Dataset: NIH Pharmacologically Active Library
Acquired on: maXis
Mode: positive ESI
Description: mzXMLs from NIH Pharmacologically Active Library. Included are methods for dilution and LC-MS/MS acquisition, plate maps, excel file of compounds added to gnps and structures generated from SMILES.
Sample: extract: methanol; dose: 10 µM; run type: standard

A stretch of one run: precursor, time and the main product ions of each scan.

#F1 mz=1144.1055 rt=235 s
{"productMz": [82.117, 107.970, 164.101, 222.149, 223.094, 224.099, 225.110, 227.134, 335.125, 413.259, 592.770, 602.681, 659.756, 670.803, 690.743, 739.753, 757.193, 793.866, 799.044, 801.020, 809.747, 841.536], "rel": [11, 13, 15, 11, 100, 18, 17, 10, 12, 12, 12, 14, 10, 12, 10, 10, 12, 10, 10, 13, 14, 11]}

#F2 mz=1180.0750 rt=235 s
{"productMz": [247.093, 257.094, 259.059, 260.061, 264.055, 265.205, 346.763, 435.959, 653.401, 686.372, 710.498, 808.722, 819.700, 868.820, 882.626, 915.584, 924.713, 943.966, 944.009, 958.077, 980.925, 992.623], "rel": [23, 18, 100, 51, 31, 25, 27, 21, 29, 38, 22, 19, 33, 28, 24, 27, 22, 23, 42, 27, 22, 22]}

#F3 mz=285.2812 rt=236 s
{"productMz": [115.051, 131.090, 148.949, 150.088, 152.979, 159.059, 159.959, 161.061, 168.935, 171.107, 175.105, 184.113, 185.116, 185.148, 188.153, 191.889, 194.101, 202.908, 213.103, 217.111, 224.144, 247.027], "rel": [24, 23, 24, 27, 18, 34, 18, 32, 30, 34, 34, 59, 100, 31, 26, 23, 30, 28, 25, 28, 24, 22]}

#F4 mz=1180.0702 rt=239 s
{"productMz": [107.968, 244.095, 259.057, 260.056, 411.988, 451.817, 570.941, 579.821, 591.680, 815.744, 859.897, 867.149, 884.945, 898.543, 911.999, 918.158, 918.309, 927.723, 943.997, 944.976, 962.228, 1005.866], "rel": [15, 18, 100, 24, 11, 15, 13, 16, 16, 12, 16, 15, 13, 14, 16, 12, 12, 12, 45, 11, 14, 12]}

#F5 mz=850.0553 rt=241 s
{"productMz": [197.972, 236.962, 245.940, 248.920, 259.089, 277.956, 319.933, 351.837, 353.033, 407.098, 411.939, 421.270, 481.981, 563.938, 581.451, 599.880, 625.894, 640.709, 656.988, 675.965, 808.004, 808.991], "rel": [21, 23, 23, 21, 18, 18, 17, 18, 28, 18, 18, 25, 19, 17, 17, 17, 18, 22, 18, 45, 100, 35]}

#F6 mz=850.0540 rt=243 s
{"productMz": [132.984, 173.993, 232.911, 276.962, 319.923, 339.944, 354.819, 416.862, 451.948, 454.936, 471.742, 486.800, 543.959, 550.876, 629.240, 631.709, 675.989, 749.170, 808.005, 809.003, 838.669, 840.757], "rel": [19, 19, 20, 20, 19, 25, 24, 20, 19, 20, 19, 17, 16, 18, 17, 16, 31, 20, 100, 39, 17, 23]}

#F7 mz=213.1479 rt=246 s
{"productMz": [87.005, 102.044, 107.097, 111.002, 112.996, 113.039, 114.046, 116.055, 131.010, 138.997, 139.928, 140.001, 140.994, 141.022, 143.093, 148.969, 149.014, 158.102, 169.025, 173.097, 187.106, 211.083], "rel": [16, 20, 24, 18, 16, 16, 21, 17, 14, 56, 17, 18, 100, 15, 23, 18, 14, 17, 14, 17, 19, 22]}

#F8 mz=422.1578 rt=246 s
{"productMz": [114.089, 136.001, 142.943, 152.986, 166.076, 199.085, 221.065, 221.088, 240.934, 257.074, 270.122, 286.967, 290.189, 313.110, 341.131, 341.156, 378.261, 392.107, 407.138], "rel": [59, 69, 43, 49, 54, 51, 63, 20, 44, 46, 60, 41, 39, 57, 59, 93, 46, 100, 59]}

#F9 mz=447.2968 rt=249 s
{"productMz": [95.085, 114.110, 130.995, 132.986, 139.058, 142.865, 199.158, 202.110, 206.096, 207.051, 217.193, 238.979, 245.955, 297.864, 353.949, 360.827, 365.344, 388.196, 394.270, 422.096, 445.271, 447.291], "rel": [16, 21, 15, 16, 14, 15, 16, 14, 13, 13, 14, 14, 12, 15, 18, 15, 15, 14, 13, 13, 19, 100]}

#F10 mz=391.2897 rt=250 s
{"productMz": [105.069, 135.108, 149.023, 150.945, 157.083, 167.039, 180.974, 186.940, 201.929, 209.968, 211.963, 212.970, 227.965, 250.981, 260.070, 268.899, 291.149, 309.146, 334.666, 335.172, 354.893, 389.236], "rel": [22, 18, 100, 15, 21, 21, 9, 20, 16, 15, 19, 17, 17, 15, 13, 19, 19, 17, 18, 24, 15, 20]}

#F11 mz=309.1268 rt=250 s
{"productMz": [88.913, 103.055, 104.050, 104.064, 105.070, 105.096, 106.076, 108.081, 110.966, 114.037, 132.048, 135.046, 142.024, 160.041, 161.047, 162.056, 170.026, 177.068, 188.029, 189.038, 208.113, 238.973], "rel": [14, 22, 27, 10, 100, 11, 15, 13, 12, 10, 42, 10, 13, 28, 21, 10, 15, 18, 27, 11, 11, 12]}

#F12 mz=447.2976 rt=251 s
{"productMz": [105.073, 149.029, 162.946, 183.066, 203.059, 250.937, 288.882, 295.311, 319.040, 325.048, 331.104, 362.440, 374.308, 380.114, 406.729, 422.914, 423.262, 435.535, 445.124, 445.284, 445.313, 447.291], "rel": [17, 17, 12, 17, 16, 14, 7, 21, 12, 12, 18, 18, 12, 13, 12, 18, 23, 9, 9, 15, 15, 100]}

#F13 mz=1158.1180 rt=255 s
{"productMz": [62.029, 202.897, 237.111, 238.117, 239.084, 241.114, 300.357, 467.206, 468.893, 528.701, 623.815, 654.073, 738.736, 744.650, 760.176, 771.550, 796.644, 818.276, 820.623, 823.785, 944.017, 944.084], "rel": [15, 12, 100, 24, 10, 21, 8, 13, 8, 12, 8, 11, 12, 12, 13, 12, 8, 8, 12, 7, 8, 8]}

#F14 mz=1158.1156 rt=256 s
{"productMz": [47.957, 135.007, 236.108, 237.108, 238.112, 239.124, 242.131, 255.122, 265.108, 288.155, 302.894, 305.236, 413.269, 420.054, 568.243, 658.039, 722.773, 737.660, 766.031, 860.014, 922.022, 943.985], "rel": [15, 13, 21, 100, 19, 23, 15, 14, 21, 16, 16, 15, 14, 19, 24, 17, 20, 16, 14, 17, 15, 19]}

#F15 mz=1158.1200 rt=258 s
{"productMz": [84.881, 107.972, 128.851, 162.921, 197.096, 223.084, 236.102, 237.108, 238.116, 239.090, 239.115, 255.113, 575.788, 627.733, 737.741, 847.615, 854.914, 897.947, 926.966, 944.001, 945.044, 1070.011], "rel": [8, 6, 6, 6, 9, 8, 7, 100, 19, 6, 7, 6, 10, 7, 7, 6, 6, 8, 6, 10, 6, 6]}

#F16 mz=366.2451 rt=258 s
{"productMz": [99.856, 111.891, 119.074, 123.044, 128.073, 133.064, 151.074, 159.072, 160.048, 160.138, 161.069, 162.056, 164.035, 207.139, 208.147, 211.130, 223.073, 234.156, 283.168, 306.190, 341.230, 366.240], "rel": [32, 32, 31, 29, 30, 32, 66, 30, 30, 36, 36, 32, 33, 100, 37, 34, 34, 36, 45, 31, 35, 57]}

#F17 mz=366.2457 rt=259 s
{"productMz": [103.054, 105.071, 128.064, 130.071, 133.067, 137.059, 145.064, 151.076, 160.113, 162.058, 176.073, 191.077, 207.138, 208.142, 221.139, 232.136, 234.148, 274.183, 283.173, 324.192, 325.195, 366.241], "rel": [20, 21, 31, 17, 20, 19, 30, 74, 55, 19, 22, 19, 100, 18, 22, 23, 45, 16, 31, 47, 37, 84]}

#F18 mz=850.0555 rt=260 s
{"productMz": [185.032, 232.917, 264.133, 288.919, 319.930, 387.263, 391.887, 406.773, 412.885, 452.935, 471.963, 475.658, 478.044, 501.791, 559.604, 563.961, 661.680, 759.775, 807.263, 808.004, 809.019, 810.291], "rel": [12, 14, 17, 17, 18, 13, 18, 14, 18, 15, 16, 15, 16, 13, 16, 15, 13, 13, 14, 100, 16, 15]}

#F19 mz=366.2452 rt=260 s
{"productMz": [97.069, 103.118, 109.118, 130.074, 133.065, 137.059, 151.076, 160.115, 164.084, 181.100, 186.152, 191.088, 192.092, 207.138, 208.141, 219.075, 221.100, 232.204, 235.114, 251.189, 296.170, 324.198], "rel": [15, 12, 13, 15, 17, 16, 24, 18, 13, 13, 16, 12, 12, 100, 20, 17, 13, 12, 18, 12, 17, 13]}

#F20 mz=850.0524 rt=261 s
{"productMz": [206.994, 249.797, 257.953, 319.958, 328.026, 346.988, 411.935, 441.278, 495.910, 543.947, 569.758, 602.047, 604.505, 655.994, 675.981, 693.021, 741.335, 764.600, 808.004, 808.411, 809.010, 809.053], "rel": [12, 13, 13, 17, 16, 16, 15, 17, 13, 22, 20, 13, 13, 19, 25, 12, 17, 12, 100, 13, 25, 13]}

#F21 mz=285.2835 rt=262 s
{"productMz": [149.059, 155.878, 161.162, 183.104, 184.110, 185.124, 186.122, 192.878, 206.877, 211.132, 217.085, 226.137, 240.150, 246.924, 283.197], "rel": [48, 62, 67, 84, 60, 21, 60, 81, 71, 12, 57, 66, 62, 29, 100]}

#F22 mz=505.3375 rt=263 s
{"productMz": [107.049, 156.941, 178.084, 200.889, 213.121, 214.122, 227.899, 250.007, 263.012, 302.191, 314.887, 339.324, 340.697, 344.340, 350.882, 361.754, 419.850, 426.809, 449.265, 458.270, 462.849, 505.333], "rel": [6, 8, 7, 7, 11, 9, 5, 7, 6, 6, 5, 6, 6, 6, 7, 7, 6, 7, 7, 7, 7, 100]}

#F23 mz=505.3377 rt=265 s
{"productMz": [130.933, 162.101, 211.972, 217.102, 224.994, 226.085, 243.064, 312.878, 314.203, 332.870, 352.842, 361.341, 366.155, 373.880, 410.272, 413.419, 428.985, 430.809, 430.995, 446.851, 503.415, 505.334], "rel": [3, 3, 3, 3, 4, 4, 3, 3, 3, 3, 4, 4, 3, 3, 3, 3, 4, 4, 3, 3, 3, 100]}

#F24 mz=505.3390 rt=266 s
{"productMz": [78.903, 96.858, 201.217, 218.913, 238.835, 239.087, 250.124, 257.908, 276.915, 341.193, 349.150, 367.210, 379.381, 389.236, 422.464, 449.818, 459.289, 490.310, 503.375, 503.755, 503.835, 505.334], "rel": [5, 4, 4, 4, 5, 4, 4, 4, 4, 4, 4, 4, 4, 4, 4, 4, 4, 4, 4, 4, 5, 100]}

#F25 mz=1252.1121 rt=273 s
{"productMz": [75.101, 173.951, 250.179, 318.141, 325.363, 331.103, 349.115, 368.172, 449.253, 470.131, 552.194, 554.141, 573.064, 599.125, 616.178, 632.344, 696.488, 748.995, 844.969, 911.103, 943.985, 1021.645], "rel": [24, 29, 28, 23, 28, 100, 22, 23, 24, 26, 23, 23, 27, 25, 22, 34, 31, 31, 23, 23, 27, 33]}

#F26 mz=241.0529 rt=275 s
{"productMz": [105.037, 107.012, 115.053, 119.013, 124.972, 128.062, 129.069, 131.088, 135.007, 138.025, 139.055, 141.060, 155.056, 156.054, 157.065, 158.071, 167.047, 184.047, 185.058, 186.062, 204.969, 213.059], "rel": [19, 23, 23, 25, 22, 56, 31, 25, 20, 19, 100, 22, 18, 20, 54, 24, 79, 19, 38, 19, 31, 49]}

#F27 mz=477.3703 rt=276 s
{"productMz": [92.027, 152.008, 160.991, 161.908, 179.940, 195.070, 220.958, 230.986, 241.886, 250.178, 251.134, 251.184, 252.174, 259.047, 287.025, 296.128, 323.066, 347.831, 358.819, 455.165, 475.280, 475.345], "rel": [8, 8, 9, 8, 12, 8, 8, 10, 10, 100, 15, 21, 17, 12, 8, 10, 8, 9, 10, 8, 8, 9]}

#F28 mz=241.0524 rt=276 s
{"productMz": [107.011, 110.031, 115.052, 126.926, 128.062, 129.071, 130.062, 137.023, 139.056, 140.060, 142.069, 155.060, 157.066, 167.050, 168.056, 184.053, 185.060, 195.043, 197.127, 213.058, 214.060, 241.050], "rel": [12, 11, 22, 11, 77, 42, 12, 15, 90, 35, 11, 27, 100, 31, 18, 17, 47, 36, 16, 46, 20, 72]}

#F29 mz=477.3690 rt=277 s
{"productMz": [121.032, 123.084, 133.996, 157.879, 195.054, 199.181, 241.051, 248.023, 250.140, 250.176, 251.179, 302.980, 313.040, 340.109, 340.220, 340.304, 345.027, 378.125, 383.988, 387.949, 419.287, 474.309], "rel": [17, 15, 14, 19, 12, 14, 12, 12, 13, 100, 13, 11, 15, 15, 14, 16, 9, 14, 17, 10, 15, 15]}

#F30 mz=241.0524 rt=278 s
{"productMz": [89.978, 103.053, 114.048, 115.054, 127.057, 128.065, 129.070, 137.007, 139.055, 144.085, 155.059, 157.067, 163.007, 167.048, 185.060, 186.068, 195.047, 199.133, 212.053, 212.088, 213.058, 241.050], "rel": [13, 15, 16, 23, 13, 20, 48, 12, 42, 12, 18, 100, 13, 27, 37, 12, 44, 15, 12, 16, 37, 71]}

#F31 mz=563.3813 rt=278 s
{"productMz": [102.981, 123.121, 139.070, 158.004, 158.047, 183.096, 185.072, 288.939, 302.170, 314.210, 342.949, 347.189, 348.106, 359.864, 377.166, 389.216, 430.074, 469.919, 473.247, 545.768, 561.370, 563.377], "rel": [7, 6, 5, 6, 5, 5, 7, 6, 6, 5, 5, 5, 5, 5, 5, 6, 6, 5, 4, 5, 6, 100]}

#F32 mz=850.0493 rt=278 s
{"productMz": [132.986, 161.183, 162.017, 228.925, 234.749, 243.940, 250.186, 295.082, 329.971, 335.967, 395.385, 439.945, 543.956, 552.821, 563.974, 570.033, 662.852, 675.979, 683.221, 695.989, 807.999, 809.016], "rel": [22, 24, 25, 22, 20, 22, 26, 26, 22, 23, 20, 25, 21, 20, 36, 20, 21, 25, 19, 23, 100, 31]}

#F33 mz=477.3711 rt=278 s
{"productMz": [101.889, 117.052, 149.022, 158.097, 180.899, 239.105, 243.837, 250.175, 251.180, 272.853, 288.892, 296.917, 310.899, 332.961, 337.121, 347.060, 353.103, 416.996, 455.063, 458.922, 474.317, 475.263], "rel": [11, 11, 7, 10, 8, 6, 7, 100, 21, 9, 7, 7, 8, 10, 10, 9, 6, 8, 9, 8, 6, 8]}

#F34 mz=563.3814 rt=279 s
{"productMz": [198.804, 223.073, 228.859, 230.101, 267.251, 269.177, 272.949, 273.175, 283.180, 309.917, 324.155, 350.725, 358.223, 365.249, 371.241, 383.384, 387.236, 413.892, 453.434, 472.226, 479.860, 563.376], "rel": [3, 3, 4, 3, 4, 3, 4, 3, 4, 3, 3, 3, 3, 4, 3, 3, 3, 4, 4, 3, 3, 100]}

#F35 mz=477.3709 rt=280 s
{"productMz": [72.996, 154.153, 194.173, 197.955, 198.106, 248.255, 249.152, 250.178, 251.182, 252.832, 270.007, 270.066, 294.091, 296.927, 300.291, 300.857, 359.233, 403.304, 404.168, 415.193, 458.292, 475.289], "rel": [38, 26, 28, 27, 28, 16, 29, 100, 48, 16, 19, 27, 22, 29, 25, 20, 23, 16, 20, 25, 20, 21]}

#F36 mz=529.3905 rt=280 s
{"productMz": [95.072, 113.987, 123.117, 124.117, 140.146, 212.172, 254.214, 274.899, 306.866, 325.234, 329.252, 336.872, 342.264, 412.056, 419.842, 455.178, 455.488, 482.373, 483.399, 484.359, 484.393, 529.385], "rel": [27, 26, 27, 27, 61, 26, 25, 25, 24, 27, 34, 27, 100, 25, 29, 25, 28, 69, 40, 31, 25, 45]}

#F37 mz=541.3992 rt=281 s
{"productMz": [95.010, 107.062, 117.091, 145.074, 150.970, 157.103, 167.005, 245.755, 248.917, 250.918, 251.094, 266.951, 297.971, 306.876, 319.207, 321.935, 369.365, 395.487, 418.122, 424.479, 442.993, 498.302], "rel": [84, 73, 64, 64, 70, 70, 95, 84, 58, 69, 77, 100, 72, 64, 66, 70, 64, 72, 62, 72, 72, 59]}

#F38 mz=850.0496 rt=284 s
{"productMz": [132.979, 135.004, 164.959, 226.963, 234.960, 248.016, 299.826, 337.933, 342.875, 348.979, 385.233, 480.000, 530.001, 563.979, 637.741, 655.983, 662.780, 675.859, 675.994, 808.006, 809.007, 809.998], "rel": [21, 19, 24, 18, 21, 29, 26, 17, 21, 18, 24, 19, 23, 18, 20, 31, 19, 21, 17, 100, 34, 22]}

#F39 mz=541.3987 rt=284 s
{"productMz": [78.056, 95.010, 104.013, 129.994, 165.049, 200.134, 212.169, 223.968, 247.944, 259.922, 266.116, 274.813, 368.309, 368.955, 373.773, 386.973, 395.484, 395.987, 400.057, 404.472, 451.495, 454.959], "rel": [38, 30, 27, 37, 31, 27, 27, 26, 29, 37, 32, 35, 32, 40, 32, 36, 100, 36, 27, 27, 38, 29]}

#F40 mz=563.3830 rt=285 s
{"productMz": [121.945, 132.986, 138.069, 173.099, 226.945, 236.203, 263.952, 267.908, 268.991, 295.191, 296.996, 322.101, 344.126, 359.226, 381.107, 382.830, 473.139, 474.959, 545.577, 546.680, 561.340, 563.382], "rel": [22, 27, 25, 20, 23, 23, 29, 32, 25, 22, 21, 25, 23, 27, 23, 28, 28, 24, 29, 23, 42, 100]}

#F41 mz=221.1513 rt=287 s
{"productMz": [53.996, 91.093, 95.087, 105.897, 127.050, 128.064, 137.026, 137.924, 137.967, 143.911, 149.020, 150.027, 163.076, 190.079, 205.100], "rel": [27, 9, 23, 27, 32, 21, 25, 19, 25, 22, 49, 23, 29, 33, 100]}

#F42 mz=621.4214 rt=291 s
{"productMz": [100.943, 102.064, 136.966, 165.922, 216.874, 241.150, 271.153, 305.174, 319.083, 339.215, 356.846, 363.175, 366.822, 377.893, 415.766, 482.056, 484.274, 508.864, 545.387, 577.217, 596.629, 621.421], "rel": [15, 16, 23, 12, 12, 17, 17, 17, 12, 16, 17, 16, 20, 12, 21, 23, 19, 16, 27, 14, 25, 100]}

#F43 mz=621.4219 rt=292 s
{"productMz": [100.121, 143.043, 144.983, 179.036, 213.109, 267.059, 273.159, 317.950, 331.202, 358.295, 369.273, 403.296, 420.870, 443.945, 448.460, 535.767, 545.359, 563.920, 580.291, 590.572, 617.953, 621.414], "rel": [7, 9, 7, 8, 9, 9, 10, 8, 6, 8, 8, 9, 7, 7, 7, 7, 7, 6, 7, 7, 6, 100]}

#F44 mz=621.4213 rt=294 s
{"productMz": [155.061, 176.018, 192.941, 199.892, 255.144, 300.885, 328.069, 365.241, 381.096, 381.831, 382.469, 388.235, 434.830, 497.791, 545.782, 546.434, 563.315, 610.879, 615.892, 619.394, 619.800, 621.415], "rel": [3, 3, 3, 3, 3, 3, 3, 3, 3, 3, 3, 3, 3, 3, 3, 3, 3, 3, 3, 3, 3, 100]}

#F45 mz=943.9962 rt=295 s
{"productMz": [95.047, 240.931, 264.949, 425.152, 437.864, 441.014, 466.982, 498.484, 512.075, 548.296, 561.093, 609.242, 627.439, 638.756, 662.765, 663.549, 776.827, 781.009, 813.046, 840.832, 901.218, 944.002], "rel": [42, 35, 36, 26, 41, 47, 52, 38, 42, 50, 30, 28, 27, 22, 25, 39, 30, 25, 20, 19, 33, 100]}

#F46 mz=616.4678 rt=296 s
{"productMz": [233.090, 234.176, 236.962, 260.947, 266.142, 277.137, 281.031, 324.926, 341.944, 353.137, 354.845, 361.081, 385.179, 401.886, 413.237, 427.214, 428.832, 476.800, 489.112, 511.832, 521.931, 590.407], "rel": [65, 85, 60, 87, 69, 94, 65, 77, 67, 67, 65, 79, 87, 63, 83, 77, 65, 67, 83, 69, 63, 100]}

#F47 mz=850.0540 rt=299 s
{"productMz": [72.949, 146.986, 238.995, 273.166, 341.204, 343.144, 343.653, 360.926, 361.898, 386.046, 389.884, 447.058, 516.145, 518.835, 543.966, 556.008, 564.989, 579.169, 675.980, 692.821, 807.999, 809.018], "rel": [21, 26, 26, 21, 23, 24, 22, 23, 25, 27, 24, 27, 22, 26, 31, 26, 22, 22, 57, 22, 100, 51]}

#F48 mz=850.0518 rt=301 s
{"productMz": [107.966, 226.957, 227.920, 237.947, 257.940, 298.741, 299.924, 302.101, 309.287, 454.117, 455.764, 462.973, 481.990, 492.653, 496.544, 526.981, 608.888, 654.261, 675.960, 675.996, 807.999, 808.997], "rel": [28, 32, 36, 28, 27, 35, 39, 33, 28, 35, 33, 29, 26, 36, 28, 30, 26, 29, 38, 31, 100, 35]}

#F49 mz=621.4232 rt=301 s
{"productMz": [77.884, 173.188, 204.072, 240.918, 259.086, 310.106, 310.187, 371.886, 438.164, 450.012, 452.884, 461.168, 471.413, 475.046, 492.397, 505.328, 551.110, 604.314, 615.294, 618.953, 619.409, 621.416], "rel": [24, 37, 36, 27, 21, 26, 28, 33, 45, 23, 31, 23, 39, 36, 27, 22, 32, 36, 34, 21, 85, 100]}

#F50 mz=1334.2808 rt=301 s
{"productMz": [137.988, 241.110, 254.080, 303.136, 371.191, 389.856, 413.265, 414.265, 415.298, 416.273, 560.786, 646.698, 760.691, 782.785, 783.169, 799.815, 806.991, 943.490, 1010.214, 1076.884, 1156.522, 1201.804], "rel": [22, 28, 22, 23, 32, 33, 100, 40, 29, 23, 24, 38, 22, 26, 23, 22, 23, 22, 22, 30, 32, 22]}

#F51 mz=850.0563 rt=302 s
{"productMz": [140.859, 220.940, 222.128, 223.099, 227.005, 234.966, 245.011, 328.992, 331.231, 432.802, 451.957, 462.010, 489.812, 516.959, 563.971, 576.619, 583.969, 675.987, 789.990, 807.995, 808.996, 809.079], "rel": [39, 42, 38, 32, 37, 80, 34, 35, 35, 33, 34, 35, 35, 39, 35, 38, 33, 46, 48, 100, 65, 34]}

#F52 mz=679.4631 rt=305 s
{"productMz": [162.068, 177.991, 193.027, 241.905, 273.159, 277.071, 282.943, 298.060, 332.224, 352.879, 377.886, 383.271, 386.778, 402.961, 406.135, 453.354, 474.244, 499.720, 555.150, 579.975, 654.751, 679.458], "rel": [29, 36, 52, 34, 30, 33, 46, 27, 30, 49, 24, 40, 28, 24, 25, 29, 30, 30, 29, 28, 26, 100]}

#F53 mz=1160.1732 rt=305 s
{"productMz": [79.062, 155.970, 239.013, 239.163, 240.169, 242.159, 245.144, 261.192, 266.178, 285.092, 312.142, 331.082, 591.830, 629.894, 690.712, 735.899, 860.709, 891.215, 943.993, 944.084, 944.994, 948.694], "rel": [16, 21, 28, 100, 39, 15, 14, 18, 15, 16, 21, 15, 19, 14, 21, 18, 15, 20, 22, 18, 22, 15]}

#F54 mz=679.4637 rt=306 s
{"productMz": [127.084, 135.002, 257.135, 263.160, 289.173, 348.084, 367.039, 385.175, 437.194, 447.319, 452.867, 481.409, 493.166, 545.364, 545.406, 568.846, 633.952, 640.090, 652.440, 657.468, 677.443, 679.460], "rel": [5, 4, 4, 4, 4, 4, 4, 4, 4, 4, 5, 5, 4, 4, 4, 5, 4, 4, 4, 5, 5, 100]}

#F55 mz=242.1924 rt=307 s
{"productMz": [129.072, 140.956, 156.082, 157.082, 169.106, 169.818, 170.094, 171.104, 171.196, 172.107, 173.099, 183.192, 186.124, 187.100, 209.058, 213.051, 213.133, 242.190], "rel": [20, 23, 25, 26, 31, 9, 24, 100, 10, 21, 19, 30, 26, 23, 27, 22, 20, 23]}

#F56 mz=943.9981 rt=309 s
{"productMz": [134.997, 171.013, 251.129, 278.208, 292.156, 296.225, 326.938, 347.932, 377.205, 385.229, 446.847, 465.216, 480.898, 551.096, 552.807, 561.050, 593.793, 650.992, 657.968, 909.152, 928.499, 943.989], "rel": [17, 23, 31, 19, 27, 25, 21, 33, 22, 23, 22, 21, 20, 17, 23, 25, 21, 17, 22, 21, 28, 100]}

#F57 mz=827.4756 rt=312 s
{"productMz": [70.061, 115.013, 259.070, 262.979, 293.085, 315.966, 374.997, 383.119, 397.149, 430.214, 435.880, 437.193, 438.193, 438.477, 439.200, 505.172, 516.878, 535.187, 571.507, 598.132, 658.918, 672.185], "rel": [12, 10, 8, 9, 8, 10, 10, 8, 10, 9, 9, 100, 46, 8, 16, 9, 9, 11, 10, 8, 11, 10]}

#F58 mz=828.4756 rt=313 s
{"productMz": [129.988, 209.940, 234.030, 265.121, 343.945, 348.407, 384.979, 410.305, 411.322, 416.310, 437.193, 438.200, 439.208, 441.010, 444.965, 452.816, 457.019, 476.739, 479.163, 489.416, 565.117, 704.484], "rel": [23, 14, 12, 9, 17, 10, 16, 10, 10, 10, 100, 35, 14, 9, 12, 14, 10, 10, 11, 10, 11, 11]}

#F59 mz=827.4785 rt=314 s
{"productMz": [89.972, 335.923, 370.908, 380.847, 388.820, 410.333, 413.261, 423.671, 428.008, 430.887, 436.383, 437.200, 438.188, 440.212, 444.889, 486.909, 500.748, 502.156, 525.283, 569.136, 626.816, 724.786], "rel": [28, 17, 20, 18, 15, 13, 14, 14, 14, 19, 22, 100, 79, 13, 19, 15, 14, 16, 18, 16, 16, 14]}

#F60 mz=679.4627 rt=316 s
{"productMz": [85.087, 181.963, 224.904, 342.893, 342.960, 351.034, 382.951, 400.853, 421.237, 454.932, 470.126, 472.018, 489.750, 541.948, 546.228, 552.072, 552.231, 627.737, 657.814, 677.437, 677.480, 679.456], "rel": [41, 25, 31, 31, 34, 34, 23, 23, 33, 30, 26, 32, 24, 23, 24, 23, 26, 27, 28, 57, 72, 100]}

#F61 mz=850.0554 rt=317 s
{"productMz": [129.054, 200.912, 236.959, 319.944, 329.978, 394.847, 435.315, 437.206, 451.982, 462.006, 465.817, 471.956, 539.167, 543.971, 577.795, 632.719, 641.969, 667.019, 685.412, 722.158, 808.004, 809.005], "rel": [18, 14, 14, 14, 13, 15, 17, 14, 20, 15, 14, 18, 19, 14, 18, 16, 17, 17, 18, 15, 100, 49]}

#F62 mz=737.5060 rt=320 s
{"productMz": [139.072, 158.000, 213.988, 214.973, 271.907, 284.881, 359.290, 406.299, 419.997, 452.067, 506.362, 510.877, 521.126, 537.999, 540.670, 566.124, 603.416, 634.713, 635.174, 680.186, 702.188, 737.500], "rel": [8, 6, 13, 10, 8, 8, 11, 10, 7, 6, 7, 6, 8, 7, 9, 9, 7, 7, 7, 7, 7, 100]}

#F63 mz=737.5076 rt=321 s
{"productMz": [296.886, 300.132, 329.975, 337.048, 385.897, 408.846, 410.954, 432.798, 437.190, 444.012, 468.294, 473.957, 492.909, 495.821, 496.845, 504.192, 505.963, 520.726, 561.710, 609.428, 621.793, 737.499], "rel": [3, 4, 4, 3, 3, 3, 3, 3, 4, 3, 4, 4, 4, 4, 5, 5, 4, 3, 3, 3, 3, 100]}
